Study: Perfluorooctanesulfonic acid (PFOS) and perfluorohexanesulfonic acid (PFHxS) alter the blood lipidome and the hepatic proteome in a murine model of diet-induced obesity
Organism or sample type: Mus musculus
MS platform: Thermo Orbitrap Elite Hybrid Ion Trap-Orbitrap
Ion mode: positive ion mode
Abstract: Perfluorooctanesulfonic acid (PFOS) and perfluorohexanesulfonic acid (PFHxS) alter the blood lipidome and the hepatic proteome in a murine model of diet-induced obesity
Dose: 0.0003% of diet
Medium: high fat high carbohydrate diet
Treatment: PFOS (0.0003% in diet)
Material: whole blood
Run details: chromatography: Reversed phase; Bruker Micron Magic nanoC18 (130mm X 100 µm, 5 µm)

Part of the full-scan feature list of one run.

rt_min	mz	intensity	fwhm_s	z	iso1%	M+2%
28.13	631.353	1.7e3	62	-	-	-
28.13	612.024	1.2e3	16	-	-	-
28.13	698.903	9.5e2	12	-	-	-
28.13	712.720	9.2e2	32	-	-	-
28.15	615.839	1.1e3	63	-	-	-
28.15	606.370	1.1e3	10	-	-	-
28.15	638.103	1.0e3	50	-	-	-
28.15	367.992	9.3e2	41	-	-	-
28.18	619.372	1.7e3	19	-	-	-
28.18	626.699	1.2e3	12	-	-	-
28.18	785.461	1.2e3	31	-	-	-
28.18	703.051	1.1e3	63	-	-	-
28.18	574.085	1.1e3	36	-	-	-
28.18	710.953	9.2e2	40	-	-	-
28.20	584.840	1.1e3	46	-	-	-
28.20	608.847	1.0e3	52	-	-	-
28.20	624.713	9.9e2	37	-	-	-
28.22	613.362	3.3e3	21	3	82	-
28.22	649.109	1.5e3	21	-	-	-
28.22	698.652	1.1e3	24	-	-	-
28.22	596.098	1.1e3	21	-	-	-
28.22	385.147	9.9e2	16	-	-	-
28.22	567.832	9.3e2	57	-	-	-
28.22	598.358	9.0e2	26	-	-	-
28.25	700.411	2.6e3	14	-	-	-
28.25	403.150	1.7e3	12	-	-	-
28.25	619.038	1.6e3	19	-	-	-
28.25	698.044	1.2e3	37	-	-	-
28.25	780.120	1.1e3	42	-	-	-
28.25	631.603	1.0e3	29	-	-	-
28.25	595.847	9.2e2	35	2	100	-
28.27	779.786	2.1e3	39	-	-	-
28.27	625.048	1.4e3	12	-	-	-
28.27	712.385	1.2e3	27	-	-	-
28.27	604.832	1.1e3	22	-	-	-
28.27	365.105	1.0e3	307	-	-	-
28.27	638.354	1.0e3	35	-	-	-
28.27	626.845	9.9e2	54	-	-	-
28.27	620.689	9.8e2	31	3	130	-
28.27	683.385	8.7e2	11	-	-	-
28.31	627.096	1.4e3	36	2	68	-
28.33	523.114	2.4e3	19	-	-	-
28.33	600.334	1.2e3	23	-	-	-
28.33	489.071	8.9e2	53	-	-	-
28.36	628.038	2.1e3	15	3	124	-
28.36	587.327	1.5e3	62	-	-	-
28.36	387.235	1.4e3	23	-	-	-
28.36	794.461	9.5e2	34	-	-	-
28.36	678.399	8.8e2	29	-	-	-
28.38	633.713	1.6e3	15	3	67	-
28.38	724.453	9.7e2	37	-	-	-
28.38	648.858	9.5e2	40	-	-	-
28.38	607.104	9.3e2	24	-	-	-
28.38	605.334	9.3e2	12	-	-	-
28.41	554.176	2.2e3	42	-	-	-
28.41	486.112	2.0e3	46	-	-	-
28.41	605.083	1.2e3	26	-	-	-
28.41	680.929	9.2e2	30	-	-	-
28.41	682.922	8.8e2	27	-	-	-
28.43	850.251	1.0e4	9	1	74	57
28.43	815.214	3.9e3	9	-	-	-
28.43	559.131	3.8e3	10	1	42	-
28.43	816.215	3.4e3	9	1	61	25
28.43	855.206	2.9e3	10	1	65	-
28.43	1072.307	2.8e3	13	1	95	80
28.43	487.109	1.6e3	44	-	-	-
28.43	387.199	9.9e2	10	-	-	-
28.43	639.723	9.3e2	10	-	-	-
28.43	794.127	8.7e2	26	-	-	-
28.43	641.040	8.7e2	10	3	126	-
28.47	699.378	8.7e2	13	2	56	-
28.50	586.834	1.0e3	32	-	-	-
28.50	689.441	9.0e2	22	-	-	-
28.53	643.047	1.4e3	28	-	-	-
28.55	616.089	1.1e3	65	-	-	-
28.55	731.922	8.9e2	20	-	-	-
28.58	652.396	1.0e3	13	-	-	-
28.60	642.713	2.0e3	12	-	-	-
28.62	744.438	1.4e3	19	-	-	-
28.62	838.838	1.3e3	164	-	-	-
28.62	571.344	1.2e3	27	-	-	-
28.62	649.360	8.8e2	29	-	-	-
28.62	720.413	8.8e2	39	-	-	-
28.62	669.405	8.7e2	31	-	-	-
28.69	727.061	9.0e2	29	-	-	-
28.75	570.340	3.0e3	32	-	-	-
28.75	657.388	1.0e3	25	3	112	-
28.83	566.889	1.5e3	216	-	-	-
28.89	781.824	1.1e3	92	-	-	-
28.92	645.849	1.4e3	79	-	-	-
28.92	441.072	1.1e3	17	-	-	-
28.92	443.141	8.9e2	112	-	-	-
28.92	520.650	8.8e2	13	-	-	-
28.99	702.863	1.4e3	179	-	-	-
28.99	617.137	1.1e3	69	-	-	-
29.01	431.225	1.3e3	14	-	-	-
29.04	787.841	1.4e3	223	-	-	-
29.04	660.366	8.7e2	13	-	-	-
29.07	535.326	1.0e3	12	3	64	-
29.07	660.115	9.3e2	31	-	-	-
29.10	682.129	9.1e2	22	-	-	-
29.13	684.203	1.6e4	20	1	58	35
29.13	667.176	8.6e3	21	1	48	26
29.13	758.222	3.9e3	37	1	58	50
29.13	651.145	3.2e3	28	1	46	35
29.13	741.195	2.7e3	37	1	56	49
29.13	430.914	2.1e3	273	-	-	-
29.13	689.158	2.0e3	20	1	48	-
29.13	560.871	1.8e3	144	-	-	-
29.13	580.124	9.5e2	53	-	-	-
29.16	696.846	2.0e3	139	-	-	-
29.16	515.891	1.4e3	157	-	-	-
29.21	356.073	2.7e3	28	-	-	-
29.21	414.061	1.1e3	24	-	-	-
29.21	832.821	1.0e3	106	-	-	-
29.21	535.035	8.8e2	12	-	-	-
29.23	607.210	1.1e3	199	-	-	-
29.23	584.356	9.2e2	39	-	-	-
29.27	555.677	1.1e3	8	-	-	-
29.27	671.122	1.1e3	10	-	-	-
29.27	469.329	1.1e3	67	-	-	-
29.29	430.888	1.3e4	7	1	8	80
29.29	428.891	5.5e3	16	-	-	-
29.29	434.882	5.2e3	7	-	-	-
29.29	452.870	3.5e3	7	-	-	-
29.29	454.867	2.9e3	8	-	-	-
29.29	450.873	1.9e3	12	-	-	-
29.29	523.132	1.3e3	57	-	-	-
29.29	456.864	1.1e3	11	-	-	-
29.29	436.879	1.1e3	15	-	-	-
29.32	644.862	9.4e2	49	-	-	-
29.37	564.676	1.0e3	13	-	-	-
29.37	677.364	9.0e2	59	-	-	-
29.39	533.191	1.2e3	198	-	-	-
29.39	475.251	1.1e3	10	-	-	-
29.39	365.157	1.0e3	33	-	-	-
29.39	719.405	1.0e3	22	-	-	-
29.45	584.276	2.1e3	17	1	51	-
29.45	431.092	1.3e3	22	-	-	-
29.45	375.155	9.5e2	22	-	-	-
29.49	465.143	1.7e3	57	-	-	-
29.49	606.257	1.0e3	12	-	-	-
29.55	392.288	1.0e3	40	-	-	-
29.55	579.352	1.0e3	7	3	74	-
29.65	850.251	7.0e3	14	1	70	54
29.65	564.140	3.8e3	15	1	43	-
29.65	815.214	2.3e3	9	1	69	58
29.65	560.131	1.3e3	17	-	-	-
29.68	450.873	1.5e3	18	-	-	-
29.68	599.702	1.2e3	11	-	-	-
29.70	594.027	1.1e3	9	3	76	-
29.70	459.172	1.0e3	98	-	-	-
29.75	519.278	1.1e3	12	-	-	-
29.77	736.843	1.1e3	23	-	-	-
29.84	688.387	8.8e2	160	2	57	-
29.86	559.131	5.3e3	7	1	39	28
29.86	815.214	3.8e3	7	-	-	-
29.86	816.215	3.6e3	8	-	-	-
29.88	431.092	1.2e3	8	-	-	-
29.88	608.703	1.1e3	12	-	-	-
29.91	356.103	1.6e3	21	-	-	-
29.91	721.944	9.8e2	20	-	-	-
29.93	405.166	1.6e3	15	-	-	-
29.96	623.712	1.1e3	7	-	-	-
29.98	356.073	2.7e3	27	-	-	-
30.00	629.387	1.1e3	13	-	-	-
30.08	558.348	9.8e2	10	-	-	-
30.10	523.114	3.3e4	15	1	30	5
30.13	464.150	8.9e2	33	-	-	-
30.22	431.092	1.7e3	71	-	-	-
30.22	590.271	9.4e2	11	-	-	-
30.26	608.369	9.6e2	25	-	-	-
30.32	356.073	3.0e3	16	-	-	-
30.32	369.122	8.7e2	51	-	-	-
30.37	361.139	1.7e3	13	-	-	-
30.43	850.251	8.9e3	14	1	73	50
30.43	815.214	3.3e3	13	1	74	65
30.43	855.206	2.4e3	11	-	-	-
30.43	1074.306	2.0e3	10	-	-	-
30.43	1072.308	1.9e3	13	-	-	-
30.43	399.178	1.0e3	8	-	-	-
30.53	447.293	5.3e3	23	-	-	-
30.53	447.123	3.4e3	164	-	-	-
30.53	428.891	3.1e3	17	-	-	-
30.53	371.316	1.6e3	26	-	-	-
30.53	442.338	1.3e3	28	-	-	-
30.53	413.072	1.1e3	9	-	-	-
30.53	469.329	1.0e3	19	-	-	-
30.55	724.421	8.7e2	12	-	-	-
30.58	452.870	2.1e3	19	-	-	-
30.58	425.311	1.5e3	23	-	-	-
30.61	448.296	1.4e3	23	-	-	-
30.61	449.121	1.1e3	132	-	-	-
30.66	559.131	5.7e3	9	-	-	-
30.66	815.214	2.1e3	9	-	-	-
30.87	428.891	3.5e3	6	-	-	-
30.87	452.870	3.0e3	8	-	-	-
30.87	454.867	1.8e3	12	-	-	-
30.87	413.097	1.5e3	31	-	-	-
30.87	556.173	1.0e3	10	-	-	-
